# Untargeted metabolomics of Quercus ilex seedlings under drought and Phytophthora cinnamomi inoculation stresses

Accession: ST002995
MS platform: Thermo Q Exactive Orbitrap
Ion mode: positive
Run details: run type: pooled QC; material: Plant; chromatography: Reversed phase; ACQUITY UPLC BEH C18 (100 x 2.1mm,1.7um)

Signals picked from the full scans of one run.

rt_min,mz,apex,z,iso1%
0.11,163.976,2.8e7,-,-
0.12,98.984,4.0e7,-,-
0.14,163.976,2.9e7,-,-
0.36,98.984,3.8e7,-,-
0.37,163.976,3.0e7,-,-
0.38,105.003,7.7e7,-,-
0.38,149.002,1.9e7,1,3
0.38,125.039,1.9e7,-,-
0.38,111.023,1.5e7,-,-
0.39,86.993,2.0e8,-,-
0.39,84.959,7.0e7,-,-
0.39,107.001,7.0e7,-,-
0.39,123.014,5.8e7,-,-
0.39,125.986,1.7e7,-,-
0.40,101.008,7.7e8,1,0
0.40,129.020,4.2e7,-,-
0.40,143.035,3.5e7,1,8
0.41,148.976,2.7e7,-,-
0.41,165.061,1.9e7,1,12
0.41,149.972,1.3e7,-,-
0.41,100.024,1.3e7,1,15
0.41,119.019,1.8e9,1,0
0.41,133.034,9.8e8,1,3
0.41,105.003,7.3e8,1,12
0.41,128.019,3.6e8,1,3
0.41,86.993,3.5e8,1,1
0.41,142.035,2.7e8,1,4
0.41,232.999,2.6e8,1,23
0.41,120.020,2.3e8,1,8
0.41,147.014,2.1e8,1,3
0.41,110.009,2.0e8,1,3
0.41,218.983,1.9e8,1,23
0.41,132.998,1.6e8,1,2
0.41,137.029,1.5e8,1,2
0.41,116.986,1.5e8,1,2
0.41,102.970,1.3e8,1,2
0.41,134.035,1.3e8,1,10
0.41,84.960,1.0e8,1,1
0.41,102.009,9.7e7,1,8
0.41,106.004,9.6e7,1,8
